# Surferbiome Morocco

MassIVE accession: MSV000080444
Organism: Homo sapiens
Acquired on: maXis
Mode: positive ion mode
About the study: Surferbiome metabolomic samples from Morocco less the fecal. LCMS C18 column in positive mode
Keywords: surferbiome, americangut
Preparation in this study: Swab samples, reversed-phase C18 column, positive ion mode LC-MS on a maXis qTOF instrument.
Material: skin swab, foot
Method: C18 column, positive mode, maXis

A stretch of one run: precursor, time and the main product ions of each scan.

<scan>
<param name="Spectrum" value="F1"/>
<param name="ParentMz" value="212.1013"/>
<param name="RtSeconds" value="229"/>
<m_z>89.0622 95.0909 97.0744 99.0462 105.0345 106.0375 107.0843 109.1023 114.0681 123.0819 126.1307 138.0557 139.0079 147.1261 147.9888 149.0613 150.0643 151.0923 165.0910 165.1267 175.1506 176.1507 183.0850 188.1029 193.1252 194.1578 195.1025 195.1400 200.1127 201.0981 209.0914</m_z>
<h>3 2 2 4 36 8 3 2 3 2 2 2 2 2 3 100 20 2 3 4 5 2 2 3 2 3 3 3 3 3 2</h>
</scan>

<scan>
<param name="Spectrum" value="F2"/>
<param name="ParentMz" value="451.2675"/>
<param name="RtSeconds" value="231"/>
<m_z>107.0689 118.0834 125.0986 127.0477 127.0828 133.0897 147.0473 151.0796 151.1126 157.0878 157.1213 163.0827 191.1442 209.0801 217.1075 227.1316 231.1290 233.0899 235.0542 243.1274 245.1391 249.1498 253.1537 261.1448 265.1433 273.1951 291.1269 333.1710 335.1835 393.2159 394.2454 417.2636 431.2287 435.2749 449.2546 451.2645</m_z>
<h>10 10 12 9 10 10 11 10 10 12 10 10 15 14 10 14 11 9 9 14 11 13 9 9 10 12 9 10 14 11 12 14 16 13 36 100</h>
</scan>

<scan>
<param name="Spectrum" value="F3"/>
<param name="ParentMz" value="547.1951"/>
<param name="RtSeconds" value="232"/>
<m_z>96.0509 129.1043 150.0977 157.1063 167.0713 179.1100 213.1157 215.1538 227.1276 233.0794 234.0793 249.1497 263.0499 264.1177 277.1057 281.0907 296.1613 334.6518 335.1429 335.1877 336.1915 337.1067 338.1078 339.1142 340.1165 357.0962 367.2342 383.6996 386.2151 397.1992 428.2651 430.2543 471.2395 493.3082 515.3008 533.2665</m_z>
<h>3 3 3 3 3 3 3 3 3 13 3 3 4 2 3 3 3 2 3 7 3 100 17 3 2 3 3 3 3 3 2 3 3 3 3 3</h>
</scan>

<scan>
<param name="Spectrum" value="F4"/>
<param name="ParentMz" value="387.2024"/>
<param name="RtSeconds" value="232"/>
<m_z>97.1035 105.0707 107.0894 125.0636 137.0952 143.0683 147.0424 155.0525 157.0908 163.1049 164.0455 167.0722 173.0200 189.1295 203.1074 205.1551 207.1329 213.1524 217.1147 227.1270 248.0496 253.1789 269.0709 269.1361 297.1200 323.0920 323.6634 338.1920 339.1432 351.2199 353.2301 354.1536 369.1393 370.1388 385.2166 387.2021</m_z>
<h>67 28 29 31 33 31 28 52 30 35 36 54 30 33 29 62 31 38 31 42 31 30 31 46 29 38 29 28 28 29 62 30 29 64 40 100</h>
</scan>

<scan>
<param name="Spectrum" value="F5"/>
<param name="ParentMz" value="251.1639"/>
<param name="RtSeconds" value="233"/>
<m_z>93.0722 97.0627 99.0508 99.0824 101.0990 105.0727 109.0629 111.0817 121.1008 124.0409 125.1036 132.1001 133.0982 142.0549 153.1303 155.1094 156.0541 164.1117 165.0782 185.0484 186.0909 195.1082 199.1494 203.0621 203.0932 207.0786 212.9841 214.1257 217.1615 227.9821 228.0752 233.0220 233.1161 233.9576 247.0831 251.1629</m_z>
<h>6 8 7 8 8 9 10 7 8 8 8 6 8 9 10 15 9 9 6 11 10 10 6 6 9 9 7 9 9 6 7 7 14 7 7 100</h>
</scan>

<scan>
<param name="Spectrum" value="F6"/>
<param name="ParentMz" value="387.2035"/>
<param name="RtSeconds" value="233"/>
<m_z>95.0483 107.0524 107.0867 125.0959 135.0832 137.0598 141.0915 143.0724 149.0981 151.0417 167.0712 167.1030 171.1036 183.1090 189.1191 191.0715 209.1209 211.1393 231.1401 245.1464 263.1627 282.0832 291.2037 333.2060 335.2230 337.1032 339.1197 350.2026 351.2163 353.1959 355.2188 368.2558 369.1350 371.2116 385.2247 387.1995</m_z>
<h>17 26 20 36 24 21 18 36 26 23 35 21 19 20 19 20 28 24 18 17 18 20 20 30 42 22 22 19 77 23 20 20 36 26 26 100</h>
</scan>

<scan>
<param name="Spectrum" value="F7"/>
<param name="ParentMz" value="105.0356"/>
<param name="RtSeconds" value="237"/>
<m_z>82.5344 90.5468 91.5026 94.2670 101.5293 105.0365</m_z>
<h>8 12 14 16 13 100</h>
</scan>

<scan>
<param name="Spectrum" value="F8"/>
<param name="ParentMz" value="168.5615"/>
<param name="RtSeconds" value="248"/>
<m_z>91.0561 105.0349 107.0708 109.0628 112.9920 119.0184 131.0011 141.0685 151.0757 151.1319 155.0350 157.0488 160.9929 166.0219 166.0526</m_z>
<h>26 100 38 31 8 24 6 32 28 43 22 44 31 44 41</h>
</scan>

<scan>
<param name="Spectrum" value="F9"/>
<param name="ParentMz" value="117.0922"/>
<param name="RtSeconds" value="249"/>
<m_z>99.0459 100.0503 101.0609</m_z>
<h>100 61 89</h>
</scan>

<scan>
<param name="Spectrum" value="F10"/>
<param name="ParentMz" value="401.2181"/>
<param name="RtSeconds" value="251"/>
<m_z>83.0860 90.0593 119.0966 123.0814 125.0858 129.0812 132.1069 139.1298 159.0798 161.0948 163.0768 163.1149 181.1214 193.1272 218.1468 225.1665 229.0969 229.1451 273.1843 285.1819 287.1416 293.2107 293.2353 295.2177 325.1992 328.2425 328.2785 341.8426 358.2313 365.1964 365.2394 367.1464 369.2261 383.2001 399.3376 401.2139</m_z>
<h>24 25 25 24 26 26 30 24 26 25 32 24 45 57 26 28 26 28 27 25 27 37 24 23 25 23 25 24 25 45 37 27 30 24 24 100</h>
</scan>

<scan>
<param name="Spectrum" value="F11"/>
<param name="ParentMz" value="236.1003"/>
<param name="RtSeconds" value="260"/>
<m_z>83.0860 105.0321 112.9921 115.0723 125.0969 142.1235 149.1105 150.1001 159.0631 163.0782 166.0578 173.1323 175.1101 177.0896 177.1228 181.0518 189.1129 189.1348 193.9464 195.0192 195.1053 200.1436 207.0555 209.0540 209.1546 214.1198 217.1350 220.1301 227.0576 236.0996</m_z>
<h>46 43 43 50 45 33 36 32 36 100 60 43 47 54 28 65 48 39 33 33 26 50 60 31 49 37 36 32 84 88</h>
</scan>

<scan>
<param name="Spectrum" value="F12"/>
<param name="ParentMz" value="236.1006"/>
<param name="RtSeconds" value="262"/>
<m_z>81.0690 97.1034 105.0380 107.0883 118.0726 125.0591 125.0981 127.1103 135.1169 136.0845 139.0712 150.9683 153.0269 160.8960 163.0748 165.0168 172.1052 175.1074 179.0327 183.0373 189.1157 191.1824 193.1057 209.0485 210.0582 217.1262 219.1549 220.1360 227.0620 227.1334 231.0507 236.0996</m_z>
<h>20 30 19 17 13 15 37 17 13 12 14 15 16 15 15 18 14 16 18 12 34 22 19 53 12 19 14 12 40 18 13 100</h>
</scan>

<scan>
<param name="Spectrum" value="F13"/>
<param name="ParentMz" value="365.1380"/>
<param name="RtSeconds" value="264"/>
<m_z>75.0359 95.0856 99.0844 107.9200 109.0670 117.0748 119.8375 121.1029 132.1550 138.0978 145.0988 165.0757 178.1190 179.1071 191.1001 210.1246 217.1586 226.1549 237.0170 245.0718 249.1402 254.8326 264.1180 266.7380 267.0432 278.2152 287.0777 304.2445 311.2010 319.1481 346.2081 349.1937 363.1770 363.2125 363.2604 365.1376</m_z>
<h>10 11 10 14 10 11 11 18 12 11 10 10 12 11 11 12 10 11 10 16 10 10 12 12 10 11 15 12 11 10 10 16 19 30 13 100</h>
</scan>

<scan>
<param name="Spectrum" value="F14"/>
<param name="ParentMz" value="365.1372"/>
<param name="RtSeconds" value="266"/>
<m_z>83.0498 87.0552 97.0657 114.0553 127.0790 127.1126 128.0782 145.0318 145.0701 148.0735 155.1465 160.9969 169.0891 195.1081 204.1029 209.1173 210.1477 213.0954 225.1814 235.2089 246.9456 249.1182 251.1712 258.1881 268.1033 268.1260 280.9206 286.2262 290.1440 291.2183 321.6994 322.1951 329.2063 331.1988 363.1770 365.1360</m_z>
<h>23 15 11 12 14 11 13 12 19 12 13 14 22 15 12 12 12 14 14 19 13 14 14 12 13 15 13 12 13 12 12 11 15 13 18 100</h>
</scan>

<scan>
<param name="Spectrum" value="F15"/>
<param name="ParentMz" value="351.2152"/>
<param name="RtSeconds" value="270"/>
<m_z>83.0823 89.0528 95.0888 111.0794 113.0554 135.1168 137.0973 138.0929 141.1298 155.1043 160.1102 163.1131 173.1270 174.1249 179.1456 209.0711 211.0735 213.0983 219.8557 223.1247 246.1618 251.0953 258.1846 270.1933 271.2170 285.1641 308.2096 314.1497 314.2342 319.1371 333.1765 333.2121 333.2979 349.1134 349.2001 351.2130</m_z>
<h>12 15 12 12 16 13 13 18 15 15 15 17 18 12 15 15 12 15 16 15 15 15 12 17 12 16 12 13 12 12 15 21 13 14 33 100</h>
</scan>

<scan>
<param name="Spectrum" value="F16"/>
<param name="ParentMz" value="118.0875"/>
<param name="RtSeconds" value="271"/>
<m_z>91.0599 118.0892</m_z>
<h>24 100</h>
</scan>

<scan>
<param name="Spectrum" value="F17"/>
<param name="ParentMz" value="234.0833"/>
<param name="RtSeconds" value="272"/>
<m_z>93.0856 97.9085 123.1171 149.0886 153.0982 159.1183 161.1003 170.0571 174.0988 175.0548 177.0488 177.0858 180.8326 189.1266 197.0174 197.1318 201.0867 201.1487 202.0830 204.8333 210.1072 211.0505 215.0894 218.0763 227.0675 229.7924 231.8430 232.1346 234.0840</m_z>
<h>15 37 29 18 20 26 33 17 22 30 30 45 26 40 35 36 37 29 40 15 44 33 31 24 38 21 14 33 100</h>
</scan>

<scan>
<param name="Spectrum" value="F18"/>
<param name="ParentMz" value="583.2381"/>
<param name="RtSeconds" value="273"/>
<m_z>123.1261 124.1207 125.0987 137.1022 143.0874 178.1192 183.1057 183.1443 184.0682 201.1287 267.1599 282.1816 305.1399 330.7180 337.1043 341.1486 346.2711 367.1995 372.1686 373.1862 392.0815 403.1728 409.2215 427.2621 463.1983 490.2811 514.2785 523.2224 529.3077 533.3173 547.3184 564.3300 580.3562 581.3265 581.3726 583.2383</m_z>
<h>10 12 10 14 10 13 11 10 10 22 27 13 10 10 11 10 11 10 10 10 9 12 9 10 31 11 11 28 14 10 14 12 14 16 20 100</h>
</scan>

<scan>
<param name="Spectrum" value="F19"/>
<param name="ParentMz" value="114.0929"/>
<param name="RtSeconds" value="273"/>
<m_z>98.9757 114.0944</m_z>
<h>11 100</h>
</scan>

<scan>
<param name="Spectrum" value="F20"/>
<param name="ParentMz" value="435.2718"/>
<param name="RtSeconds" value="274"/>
<m_z>93.0723 111.0880 118.0901 125.0994 131.0968 135.1240 149.0961 155.1095 171.1024 177.1125 182.9023 185.0133 189.1082 209.0887 211.1489 213.0886 227.1297 227.1846 228.1278 229.1400 233.0785 235.1968 243.0844 245.1373 268.1262 277.0726 381.2893 397.2179 398.2657 401.1867 415.2340 417.2629 419.2588 433.2195 433.2599 435.2734</m_z>
<h>14 9 8 14 10 14 8 8 15 8 9 8 8 9 8 8 27 8 13 8 20 9 8 16 8 11 8 13 9 9 24 8 13 19 15 100</h>
</scan>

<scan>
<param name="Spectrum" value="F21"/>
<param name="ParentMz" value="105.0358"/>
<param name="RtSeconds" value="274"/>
<m_z>94.4060 99.4211 105.0346</m_z>
<h>17 21 100</h>
</scan>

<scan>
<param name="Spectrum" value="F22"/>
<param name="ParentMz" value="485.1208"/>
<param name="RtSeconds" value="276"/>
<m_z>91.0788 97.0684 99.0455 106.0386 123.0464 125.0957 135.1237 149.0618 155.1067 168.0745 191.1471 196.0753 211.0561 227.1301 245.1445 249.1492 261.1127 262.1131 264.1112 269.1519 293.2159 299.1509 314.1707 317.2116 330.1464 398.1935 416.6571 437.1918 449.2927 451.2388 451.3235 468.3417 469.2459 469.2838 482.3398 485.1212</m_z>
<h>10 10 13 11 10 26 10 11 14 10 10 10 10 24 25 12 62 24 11 15 12 36 11 10 10 11 10 12 10 10 10 12 24 16 10 100</h>
</scan>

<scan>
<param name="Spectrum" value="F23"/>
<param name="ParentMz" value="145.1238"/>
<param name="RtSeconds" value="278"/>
<m_z>83.0532 89.0590 102.0664 103.0817 104.0582 105.0338 109.1068 115.0785 117.0745 122.0210 127.1079 139.0171 141.0707 145.1229</m_z>
<h>31 15 15 30 4 25 22 15 12 18 15 27 19 100</h>
</scan>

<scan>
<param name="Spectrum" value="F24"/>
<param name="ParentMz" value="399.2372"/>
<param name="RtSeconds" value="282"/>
<m_z>95.0134 97.1038 99.0770 105.0666 109.0670 114.0914 127.1126 139.0759 147.0810 155.0698 155.1044 161.1407 163.0819 169.1356 173.1054 183.1415 193.0506 209.1200 210.1592 211.1331 211.1739 214.1169 235.1479 247.1705 252.1235 262.1511 269.1849 292.2071 353.2001 367.2379 379.2478 380.2301 381.2261 389.1857 397.3456 399.2426</m_z>
<h>47 41 50 38 58 39 43 62 41 42 60 42 38 41 40 61 39 44 49 78 44 39 39 42 48 43 41 48 52 48 38 39 54 40 42 100</h>
</scan>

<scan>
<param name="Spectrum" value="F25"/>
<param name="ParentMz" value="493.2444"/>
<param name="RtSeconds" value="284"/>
<m_z>86.0971 107.0902 111.0775 127.1126 131.0832 155.0723 165.0845 165.1287 191.1084 199.0232 207.1015 215.1625 225.1099 232.1429 249.1679 267.1440 269.1355 281.1073 285.0633 291.1540 293.2130 305.1400 306.1398 335.2230 337.1066 379.2774 387.2067 388.1787 407.2534 439.7358 455.2805 477.3022 490.2910 490.3558 491.2568 493.2428</m_z>
<h>21 21 21 22 21 21 22 21 21 23 21 21 24 27 23 29 34 24 22 21 21 23 48 26 22 22 26 22 23 26 33 26 25 26 50 100</h>
</scan>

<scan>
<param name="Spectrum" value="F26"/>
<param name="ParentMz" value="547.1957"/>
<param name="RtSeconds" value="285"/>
<m_z>121.1030 123.0820 141.1136 167.0688 170.1170 176.1878 191.1058 192.1156 193.1317 197.0875 211.1288 213.1157 215.1131 224.1269 227.1334 233.0803 251.0927 257.1864 261.1089 261.1400 283.1375 295.1926 309.1722 335.1800 337.1070 338.1069 339.1086 355.1389 386.2758 440.2322 473.3998 527.3049 529.2246 544.2906 545.3063 545.3569</m_z>
<h>5 7 5 5 4 5 5 5 5 7 4 6 6 5 6 19 4 7 11 5 5 5 7 5 100 17 5 7 6 5 4 6 7 7 8 7</h>
</scan>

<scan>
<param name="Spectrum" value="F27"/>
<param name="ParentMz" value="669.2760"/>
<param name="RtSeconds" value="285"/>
<m_z>93.0742 101.0631 167.0730 167.1056 181.1029 191.1058 198.1381 209.1366 227.1416 228.1474 235.1390 240.2354 288.0960 324.1609 324.1931 337.1064 337.1950 347.1837 353.1943 354.0789 355.2469 373.1895 375.6512 429.1898 454.2601 489.2130 539.2141 549.2308 550.2371 609.2537 610.2625 615.3549 660.8776 666.3542 667.3531 669.2740</m_z>
<h>12 9 8 10 9 12 9 10 11 10 8 9 8 9 8 13 10 9 25 13 12 10 8 9 8 10 8 8 10 14 11 8 8 11 10 100</h>
</scan>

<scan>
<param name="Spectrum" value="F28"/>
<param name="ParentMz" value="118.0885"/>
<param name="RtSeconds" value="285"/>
<m_z>116.6472 117.0921 118.0361 118.0875</m_z>
<h>11 14 17 100</h>
</scan>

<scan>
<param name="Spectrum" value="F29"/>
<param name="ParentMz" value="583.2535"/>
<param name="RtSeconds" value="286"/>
<m_z>107.0482 127.1127 133.0798 154.0961 211.0901 215.1159 221.1519 227.1412 243.1463 244.1640 255.1056 267.1600 269.1405 269.1850 337.1068 337.1511 337.1833 337.1959 337.2377 338.1093 338.2038 339.1091 349.1956 351.1858 365.1610 370.2803 395.1667 405.1700 437.2098 513.3480 536.3234 567.3478 580.3522 581.2848 581.3174 581.3602</m_z>
<h>4 4 4 5 5 4 4 4 4 4 4 5 11 4 100 4 4 6 4 12 5 4 4 5 4 4 7 4 4 4 4 6 6 9 11 9</h>
</scan>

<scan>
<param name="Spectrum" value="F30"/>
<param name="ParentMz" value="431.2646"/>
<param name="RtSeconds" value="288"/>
<m_z>117.0769 118.0894 123.1199 125.0969 137.0960 143.0730 147.0858 161.1003 182.1261 188.1111 189.1142 191.1220 215.1508 218.1674 223.0923 227.1284 233.0778 235.1722 245.1394 249.0429 249.1464 259.1504 286.1421 308.6777 323.1842 342.1992 351.1794 376.7457 377.2398 378.2750 396.2566 411.2285 412.7473 413.2476 415.2509 429.2274</m_z>
<h>51 49 47 86 43 41 53 45 51 64 52 45 54 46 41 100 82 52 79 41 54 58 41 42 46 41 62 42 57 76 51 56 44 94 51 56</h>
</scan>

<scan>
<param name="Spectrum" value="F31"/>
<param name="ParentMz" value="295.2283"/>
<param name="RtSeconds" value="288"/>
<m_z>81.0744 85.0672 99.0448 111.0837 119.0845 130.1290 139.0806 145.1012 155.1044 167.1072 171.1216 177.1282 196.1145 199.1493 207.1357 209.1662 211.0850 217.1976 234.0761 236.1365 241.0739 246.0623 252.0951 257.1319 260.2491 261.2217 264.8939 273.2048 274.1255 277.1424 277.2174 278.1521 279.2343 289.1324 293.1721 293.2357</m_z>
<h>52 58 36 35 41 40 41 36 40 59 43 41 41 40 36 36 36 39 36 41 40 38 38 41 40 37 36 48 45 47 83 45 100 38 37 38</h>
</scan>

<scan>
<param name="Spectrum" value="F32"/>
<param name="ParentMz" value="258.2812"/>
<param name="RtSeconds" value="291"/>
<m_z>90.0992 91.0962 98.1095 99.0430 114.8743 118.0988 120.0859 125.1172 131.0856 149.1327 152.1138 159.0660 161.1435 163.0780 163.8676 164.0789 164.0967 167.0509 167.1118 181.1593 183.0988 189.0505 197.2049 198.0544 207.1762 214.2578 219.0525 219.2114 221.0340 221.8445 223.1432 240.1247 240.1512 243.1219 250.9953 258.2811</m_z>
<h>4 4 4 3 4 4 4 3 4 4 3 5 4 4 4 5 4 4 3 4 4 4 4 4 4 3 3 3 4 4 3 3 4 3 4 100</h>
</scan>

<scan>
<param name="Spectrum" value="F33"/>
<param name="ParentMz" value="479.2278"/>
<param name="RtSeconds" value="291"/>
<m_z>89.0643 106.0348 139.1137 149.0636 151.0761 151.1151 153.0912 154.1432 155.1443 171.0882 173.0987 183.1057 191.1389 214.0214 217.0769 227.1272 232.1705 233.0802 233.1525 234.0848 235.1666 261.1088 265.1015 269.1352 270.2333 273.1889 305.1992 308.1896 308.2227 314.2210 322.1814 444.2666 459.3063 459.3416 469.7484 477.2859</m_z>
<h>12 13 14 20 20 14 13 14 12 13 13 13 13 12 12 15 15 100 13 29 16 14 13 62 16 14 13 13 12 14 14 12 16 12 15 29</h>
</scan>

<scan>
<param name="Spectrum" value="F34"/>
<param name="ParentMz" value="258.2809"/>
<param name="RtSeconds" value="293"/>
<m_z>83.0886 85.0764 95.0863 101.0989 105.0402 106.0285 108.9923 109.1071 126.1017 133.1027 137.1417 148.1243 151.1198 170.9189 172.0199 181.1268 181.1562 193.1445 194.2012 198.2163 199.0736 199.0988 210.1938 211.0585 211.2051 213.0479 221.1902 224.1803 234.1522 239.1334 239.2072 240.1304 240.2659 241.1603 258.2799</m_z>
<h>16 12 12 15 12 13 11 15 11 11 11 8 15 7 11 10 12 11 9 9 9 15 9 8 12 9 17 11 14 7 8 10 8 8 100</h>
</scan>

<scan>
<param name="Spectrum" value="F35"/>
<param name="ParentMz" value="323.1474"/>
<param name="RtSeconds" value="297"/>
<m_z>79.0361 99.0783 107.0872 108.0830 109.0711 135.0983 146.0916 147.1194 149.0607 149.1347 155.1587 157.0972 167.0376 167.1147 179.1124 189.1155 191.1045 194.1124 195.1690 205.1206 212.0710 237.1576 248.0617 251.0040 251.1266 275.2157 287.2104 289.1795 289.2200 290.2757 303.2394 304.1976 307.1531 307.1810 319.9366 323.1481</m_z>
<h>3 3 3 4 3 4 4 3 4 3 3 4 4 3 3 4 6 4 4 4 4 4 3 3 10 4 4 4 6 3 4 4 4 6 4 100</h>
</scan>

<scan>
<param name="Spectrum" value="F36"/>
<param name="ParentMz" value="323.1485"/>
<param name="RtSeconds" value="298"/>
<m_z>81.0690 85.0691 86.0970 93.0760 122.0981 140.0289 141.1299 154.1231 155.1105 157.1535 171.1294 171.8140 175.1061 177.0964 177.1255 184.1247 185.0294 189.1246 192.1457 195.1775 202.9997 207.1385 227.0676 235.0808 240.0995 249.0052 251.1257 261.2217 268.1065 281.1505 287.2359 299.2067 304.1696 305.1761 307.1884 323.1486</m_z>
<h>7 9 8 10 7 8 9 7 8 9 8 8 7 7 8 7 6 6 10 8 8 11 6 7 10 6 15 9 10 7 7 7 9 14 6 100</h>
</scan>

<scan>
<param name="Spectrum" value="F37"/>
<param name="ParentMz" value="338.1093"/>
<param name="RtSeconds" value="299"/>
<m_z>95.0928 107.0893 124.1128 131.0831 135.1192 136.0520 137.0974 147.1171 149.0984 151.0954 159.0857 171.1424 193.1721 203.1045 204.1426 217.1029 225.1903 242.0965 242.1429 243.1431 254.2078 267.1602 268.1032 287.2022 294.1565 303.1479 304.7543 319.2262 319.3079 321.1362 321.1774 329.1615 334.8589 336.0531 336.1571 338.1108</m_z>
<h>11 11 11 11 12 32 11 11 11 11 12 11 11 11 13 12 11 12 21 24 13 12 12 10 11 11 11 10 10 10 20 11 10 10 14 100</h>
</scan>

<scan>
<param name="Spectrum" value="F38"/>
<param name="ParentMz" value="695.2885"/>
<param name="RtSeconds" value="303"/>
<m_z>125.1524 205.0950 207.1383 227.1241 229.1238 249.0897 258.9037 289.1828 290.2147 293.2330 299.1639 313.1827 333.1366 337.1093 341.2655 361.1942 374.9995 380.1890 381.1078 406.4868 450.2263 455.2027 456.2058 475.2560 515.2325 545.0399 575.2426 576.2457 635.2639 657.3339 660.4237 691.3749 692.3861 692.4283 693.3986 695.2916</m_z>
<h>17 15 14 15 16 15 14 14 14 14 15 17 14 21 15 24 13 17 18 14 14 17 15 14 17 15 23 14 26 16 19 17 32 14 23 100</h>
</scan>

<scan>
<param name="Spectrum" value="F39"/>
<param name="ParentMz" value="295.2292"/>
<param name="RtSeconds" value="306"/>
<m_z>99.0791 105.0688 106.0819 109.1066 111.0441 123.1196 125.0993 138.0886 140.9956 151.0785 151.1130 152.1187 163.0746 163.1142 165.1310 167.1039 167.1460 181.0869 181.1236 215.1861 221.1206 233.2302 235.0646 248.2166 252.1396 254.0687 259.2084 261.2226 261.2735 261.9391 263.0856 264.1733 277.2173 277.2780 278.2219 279.2377</m_z>
<h>27 30 33 26 28 97 27 31 28 28 40 26 32 31 42 53 32 28 29 30 31 26 33 33 27 26 27 57 28 27 27 36 74 54 28 100</h>
</scan>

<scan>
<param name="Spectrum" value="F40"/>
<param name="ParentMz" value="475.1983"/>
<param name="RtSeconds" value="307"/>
<m_z>74.9464 89.0623 105.0329 117.0931 143.0684 149.0242 149.0615 150.0686 159.0909 161.0380 162.0657 163.0770 166.0957 179.1021 193.0578 193.0904 219.1169 222.1285 226.1222 237.0745 251.9154 257.0993 259.1762 260.0826 261.1151 278.2187 295.1907 303.1154 306.2033 315.1940 315.2575 341.1052 354.2000 380.2072 415.1761 429.3382</m_z>
<h>14 18 33 32 12 47 100 14 15 14 13 42 14 13 19 32 24 12 12 20 12 25 16 12 15 13 13 12 14 19 13 32 13 14 13 20</h>
</scan>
